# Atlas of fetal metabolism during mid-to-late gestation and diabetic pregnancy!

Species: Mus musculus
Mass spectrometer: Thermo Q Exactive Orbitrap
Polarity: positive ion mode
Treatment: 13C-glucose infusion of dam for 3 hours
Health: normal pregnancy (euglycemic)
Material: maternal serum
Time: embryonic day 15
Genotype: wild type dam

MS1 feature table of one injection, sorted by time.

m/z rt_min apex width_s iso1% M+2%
282.345 2.31 2.6e5 15 - -
874.780 2.31 1.9e5 55 72 -
173.128 2.31 1.2e5 28 - -
367.331 2.31 1.2e5 18 - -
210.109 2.31 1.1e5 50 - -
223.153 2.31 1.0e5 18 - -
86.060 2.36 2.1e5 37 - -
218.174 2.36 1.8e5 40 - -
214.154 2.36 8.2e4 37 - -
469.398 2.36 8.2e4 28 - -
828.547 2.36 7.5e4 37 - -
189.131 2.42 1.9e5 53 - -
209.157 2.42 1.3e5 40 - -
195.084 2.42 1.0e5 37 - -
132.102 2.42 8.9e4 53 - -
461.335 2.42 8.4e4 34 - -
426.320 2.42 5.7e4 18 - -
146.060 2.42 4.8e4 50 - -
150.058 2.47 2.2e5 34 - -
79.022 2.47 1.3e5 474 - -
386.344 2.47 1.3e5 68 - -
311.304 2.47 1.2e5 46 - -
923.784 2.47 8.1e4 37 - -
332.330 2.47 7.0e4 40 - -
877.798 2.47 5.8e4 50 - -
160.096 2.52 2.8e5 74 - -
154.049 2.52 1.5e5 40 - -
175.047 2.52 6.6e4 31 - -
201.102 2.52 5.8e4 37 - -
202.148 2.52 4.7e4 31 - -
136.039 2.57 9.7e4 25 - -
269.089 2.57 5.5e4 47 - -
257.148 2.57 5.0e4 132 - -
402.310 2.57 4.9e4 19 - -
107.070 2.57 4.5e4 22 - -
217.106 2.57 4.3e4 126 - -
176.128 2.62 2.2e5 38 - -
190.049 2.62 2.1e5 53 - -
248.110 2.62 1.7e5 47 - -
130.086 2.62 1.4e5 47 - -
123.069 2.62 1.2e5 28 - -
434.336 2.62 1.1e5 28 - -
202.210 2.62 4.2e4 22 - -
309.325 2.62 4.1e4 50 - -
162.112 2.67 1.6e5 55 - -
304.299 2.67 1.2e5 47 - -
123.091 2.67 1.1e5 28 - -
243.097 2.67 5.9e4 31 - -
123.057 2.73 1.2e5 28 - -
130.065 2.73 5.6e4 50 - -
425.335 2.73 5.1e4 40 - -
452.383 2.73 2.7e4 31 - -
146.081 2.78 1.6e5 104 - -
178.053 2.78 9.7e4 50 - -
124.052 2.78 7.3e4 28 - -
220.136 2.78 5.9e4 50 - -
190.086 2.78 5.2e4 37 - -
150.038 2.78 4.5e4 28 - -
207.123 2.78 3.3e4 132 - -
271.074 2.83 1.5e5 41 - -
231.133 2.83 9.7e4 50 - -
176.037 2.83 8.7e4 62 - -
400.242 2.83 8.5e4 132 - -
206.084 2.83 6.7e4 13 - -
245.149 2.83 5.0e4 110 - -
128.070 2.83 4.7e4 73 - -
142.086 2.88 1.6e5 44 - -
121.040 2.88 6.5e4 31 - -
212.061 2.88 5.7e4 40 - -
212.084 2.88 4.5e4 31 - -
423.181 2.88 4.3e4 100 - -
189.095 2.88 3.9e4 31 - -
109.032 2.88 3.7e4 34 - -
590.358 2.88 3.0e4 35 - -
232.153 2.94 2.3e5 50 12 -
286.102 2.94 1.6e5 41 - -
148.133 2.94 1.3e5 41 - -
118.123 2.94 4.2e4 28 - -
85.065 2.94 3.8e4 31 - -
102.091 2.94 3.5e4 117 - -
181.052 2.94 3.1e4 25 - -
350.170 2.94 2.9e4 22 - -
764.519 2.94 2.8e4 16 - -
171.137 2.94 2.8e4 182 - -
168.065 2.99 1.7e5 35 - -
212.102 2.99 1.1e5 35 - -
113.034 2.99 3.6e4 41 - -
281.294 2.99 3.6e4 41 - -
113.071 2.99 3.2e4 31 - -
377.144 2.99 2.5e4 25 - -
283.103 3.04 9.5e4 38 - -
151.061 3.04 9.2e4 41 - -
154.061 3.04 5.4e4 50 - -
280.279 3.04 5.1e4 19 - -
666.615 3.04 2.8e4 16 - -
150.055 3.04 2.7e4 38 - -
211.143 3.04 2.4e4 69 - -
178.086 3.04 2.3e4 28 - -
214.047 3.04 2.0e4 25 - -
169.060 3.09 2.4e5 47 9 -
216.159 3.09 9.3e4 41 - -
212.103 3.09 9.1e4 25 - -
188.070 3.09 6.6e4 63 - -
134.081 3.09 6.3e4 47 - -
282.147 3.14 1.0e5 22 - -
280.388 3.14 4.8e4 22 - -
182.081 3.14 2.8e4 50 - -
199.169 3.14 2.7e4 101 - -
237.195 3.14 2.7e4 233 - -
505.362 3.14 2.6e4 19 - -
280.162 3.14 2.1e4 31 - -
223.107 3.19 1.5e5 41 - -
136.075 3.19 4.6e4 60 - -
192.065 3.19 4.6e4 44 - -
215.138 3.19 3.7e4 69 - -
154.044 3.19 2.8e4 63 - -
327.154 3.19 2.7e4 34 - -
213.159 3.19 2.1e4 76 - -
282.232 3.25 7.8e4 19 - -
228.062 3.25 4.6e4 28 - -
122.081 3.25 4.3e4 110 - -
227.102 3.25 2.2e4 88 - -
150.112 3.30 9.7e4 50 - -
240.142 3.30 5.4e4 129 - -
268.103 3.30 5.3e4 38 - -
246.073 3.30 4.0e4 34 - -
220.153 3.30 1.8e4 28 - -
217.118 3.35 1.6e5 57 13 -
231.083 3.35 9.3e4 28 - -
225.094 3.35 5.6e4 47 - -
309.143 3.35 4.6e4 38 - -
257.112 3.35 4.6e4 38 - -
217.081 3.35 4.2e4 88 - -
415.297 3.35 3.9e4 22 - -
228.268 3.35 3.1e4 47 - -
276.180 3.35 2.8e4 63 - -
160.075 3.35 2.8e4 31 - -
137.132 3.35 1.9e4 60 - -
74.097 3.35 1.8e4 60 - -
122.027 3.35 1.8e4 35 - -
178.107 3.35 1.6e4 25 - -
242.099 3.40 1.5e5 38 - -
258.107 3.40 1.4e5 35 - -
124.039 3.40 6.1e4 44 - -
226.128 3.40 4.5e4 38 - -
234.150 3.40 4.0e4 28 - -
282.248 3.40 3.7e4 25 - -
180.101 3.40 3.1e4 63 - -
257.980 3.40 3.0e4 19 - -
413.335 3.40 2.8e4 22 - -
151.086 3.40 2.7e4 35 - -
244.190 3.40 2.6e4 57 - -
237.122 3.40 2.6e4 48 - -
267.096 3.40 1.9e4 25 - -
254.101 3.40 1.7e4 19 - -
282.343 3.45 3.7e4 19 - -
342.201 3.45 3.5e4 79 - -
282.243 3.45 3.4e4 22 - -
145.097 3.45 2.3e4 54 - -
145.049 3.45 1.5e4 22 - -
218.138 3.51 1.1e5 54 - -
256.165 3.51 8.9e4 126 - -
323.180 3.51 2.4e4 31 - -
212.115 3.51 2.2e4 38 - -
241.154 3.56 1.3e5 126 - -
242.113 3.56 1.0e5 44 12 -
250.128 3.56 7.5e4 41 - -
210.133 3.56 6.0e4 44 - -
126.066 3.56 5.8e4 44 - -
90.055 3.56 4.4e4 57 - -
213.052 3.56 3.0e4 32 - -
391.959 3.56 2.7e4 32 - -
212.076 3.56 2.7e4 41 - -
156.065 3.56 1.9e4 51 - -
203.102 3.56 1.9e4 41 - -
218.101 3.56 1.8e4 63 - -
271.091 3.56 1.8e4 19 - -
135.075 3.56 1.7e4 26 - -
328.138 3.61 1.3e5 50 - -
176.091 3.61 8.5e4 79 - -
136.061 3.61 4.1e4 41 - -
139.042 3.61 3.3e4 35 - -
384.178 3.61 2.5e4 32 - -
83.061 3.61 1.3e4 32 - -
171.076 3.67 1.4e5 54 - -
176.070 3.67 1.2e5 38 - -
186.075 3.67 4.9e4 57 - -
174.075 3.67 4.4e4 92 - -
300.119 3.67 4.1e4 66 - -
234.982 3.67 3.7e4 38 - -
334.158 3.67 3.3e4 54 - -
371.158 3.67 2.6e4 35 - -
256.147 3.67 1.8e4 19 - -
192.086 3.67 1.5e4 29 - -
395.336 3.72 1.4e5 26 28 -
168.032 3.72 1.3e5 38 - -
114.078 3.72 1.0e5 19 - -
136.048 3.72 9.9e4 38 - -
115.086 3.72 8.4e4 22 - -
211.995 3.72 3.2e4 48 - -
